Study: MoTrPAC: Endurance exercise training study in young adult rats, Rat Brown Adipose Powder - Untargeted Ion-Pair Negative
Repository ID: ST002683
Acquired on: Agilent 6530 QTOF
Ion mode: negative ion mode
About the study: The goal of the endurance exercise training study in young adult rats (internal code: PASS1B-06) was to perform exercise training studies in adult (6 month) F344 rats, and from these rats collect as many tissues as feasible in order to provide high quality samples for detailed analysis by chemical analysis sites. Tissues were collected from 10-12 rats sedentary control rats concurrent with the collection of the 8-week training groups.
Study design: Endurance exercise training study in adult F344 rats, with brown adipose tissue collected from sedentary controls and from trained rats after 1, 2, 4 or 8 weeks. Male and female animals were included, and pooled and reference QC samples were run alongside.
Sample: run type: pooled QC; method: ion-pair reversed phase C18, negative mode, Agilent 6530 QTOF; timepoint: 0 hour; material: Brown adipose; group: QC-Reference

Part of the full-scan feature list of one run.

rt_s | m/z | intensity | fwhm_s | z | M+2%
468 | 465.987 | 4.3e3 | 28 | - | -
468 | 321.950 | 1.9e3 | 24 | - | -
468 | 376.209 | 1.9e3 | 32 | - | -
470 | 319.954 | 3.7e3 | 32 | - | -
470 | 326.193 | 3.2e3 | 13 | - | -
470 | 393.118 | 2.2e3 | 49 | - | -
470 | 386.959 | 1.9e3 | 44 | - | -
472 | 245.895 | 2.0e3 | 8 | - | -
473 | 427.015 | 2.3e3 | 9 | - | -
474 | 647.064 | 8.6e3 | 5 | 1 | -
474 | 345.010 | 7.2e3 | 6 | 1 | -
474 | 427.011 | 3.2e3 | 7 | - | -
474 | 669.045 | 3.1e3 | 5 | - | -
474 | 420.999 | 2.6e3 | 8 | - | -
474 | 422.954 | 2.4e3 | 5 | - | -
474 | 429.989 | 2.3e3 | 7 | - | -
475 | 492.984 | 4.2e3 | 7 | - | -
475 | 405.031 | 2.6e3 | 8 | - | -
475 | 486.965 | 2.3e3 | 10 | - | -
475 | 577.959 | 1.9e3 | 11 | - | -
479 | 240.925 | 2.2e3 | 37 | - | -
481 | 243.900 | 3.8e3 | 43 | - | -
482 | 376.118 | 4.0e3 | 5 | - | -
482 | 710.098 | 3.8e3 | 6 | 1 | -
482 | 695.088 | 3.5e3 | 5 | - | -
482 | 410.036 | 2.3e3 | 5 | - | -
482 | 260.023 | 2.0e3 | 5 | - | -
483 | 432.017 | 4.7e3 | 7 | 1 | -
483 | 447.029 | 3.8e3 | 8 | 1 | -
490 | 486.876 | 2.8e3 | 28 | - | -
492 | 735.792 | 2.3e3 | 34 | - | -
493 | 650.814 | 3.0e3 | 14 | - | -
497 | 565.837 | 2.5e3 | 35 | - | -
499 | 231.943 | 2.4e3 | 21 | - | -
499 | 480.860 | 2.2e3 | 29 | - | -
502 | 225.927 | 8.2e3 | 42 | - | -
504 | 401.899 | 3.0e3 | 19 | - | -
504 | 395.882 | 2.1e3 | 31 | - | -
505 | 358.198 | 3.5e3 | 12 | - | -
508 | 571.854 | 2.9e3 | 25 | - | -
508 | 316.922 | 1.9e3 | 16 | - | -
510 | 786.910 | 1.9e3 | 16 | - | -
511 | 685.965 | 2.9e3 | 11 | 1 | -
512 | 600.989 | 4.7e3 | 12 | - | -
512 | 504.046 | 4.2e3 | 7 | 1 | -
512 | 885.056 | 4.0e3 | 7 | 1 | -
512 | 360.073 | 3.7e3 | 7 | - | -
512 | 368.038 | 3.5e3 | 7 | - | -
512 | 730.120 | 3.4e3 | 6 | 1 | -
512 | 879.040 | 3.4e3 | 7 | 1 | -
512 | 1011.310 | 3.4e3 | 9 | 1 | -
512 | 679.950 | 3.2e3 | 11 | - | -
512 | 1169.123 | 3.1e3 | 6 | 1 | -
512 | 300.106 | 2.8e3 | 6 | - | -
512 | 453.016 | 2.4e3 | 5 | - | -
512 | 707.137 | 2.4e3 | 6 | - | -
512 | 970.033 | 2.3e3 | 7 | 1 | -
512 | 464.974 | 2.3e3 | 8 | - | -
512 | 1077.183 | 2.3e3 | 6 | - | -
512 | 791.086 | 1.9e3 | 6 | - | -
512 | 529.004 | 1.9e3 | 9 | - | -
513 | 130.944 | 7.5e3 | 19 | 1 | -
513 | 1084.146 | 6.8e3 | 6 | 1 | 15
513 | 303.081 | 5.8e3 | 6 | 1 | -
513 | 565.167 | 5.1e3 | 4 | - | -
513 | 444.026 | 4.7e3 | 6 | - | -
513 | 510.061 | 4.7e3 | 8 | 1 | -
513 | 794.061 | 4.6e3 | 7 | 1 | -
513 | 513.037 | 4.1e3 | 7 | - | -
513 | 1055.202 | 4.0e3 | 5 | 1 | -
513 | 594.972 | 3.9e3 | 9 | - | -
513 | 132.924 | 3.4e3 | 21 | - | -
513 | 815.026 | 3.3e3 | 5 | 1 | 25
513 | 461.997 | 2.7e3 | 7 | - | -
513 | 793.045 | 2.5e3 | 6 | - | -
513 | 526.027 | 2.4e3 | 7 | - | -
513 | 100.934 | 2.2e3 | 13 | - | -
513 | 1163.101 | 2.1e3 | 7 | 1 | -
513 | 532.044 | 2.0e3 | 8 | - | -
514 | 509.994 | 5.6e3 | 8 | 1 | -
514 | 530.959 | 3.4e3 | 8 | - | -
514 | 450.041 | 3.2e3 | 7 | - | -
514 | 507.021 | 2.5e3 | 8 | - | -
515 | 115.921 | 3.6e3 | 15 | - | -
515 | 200.859 | 2.3e3 | 9 | - | -
517 | 230.870 | 2.1e3 | 15 | - | -
520 | 116.929 | 4.7e3 | 19 | - | -
526 | 243.900 | 3.2e3 | 19 | - | -
528 | 395.882 | 2.2e3 | 24 | - | -
529 | 254.982 | 4.0e3 | 6 | - | -
530 | 480.859 | 2.3e3 | 19 | - | -
531 | 225.927 | 7.6e3 | 25 | - | -
531 | 401.899 | 3.1e3 | 23 | - | -
532 | 735.792 | 2.2e3 | 19 | - | -
533 | 280.159 | 3.2e3 | 24 | 1 | -
534 | 316.921 | 2.3e3 | 22 | - | -
535 | 571.855 | 3.1e3 | 21 | - | -
536 | 565.838 | 2.8e3 | 12 | - | -
536 | 231.944 | 2.7e3 | 25 | - | -
537 | 486.876 | 3.3e3 | 22 | - | -
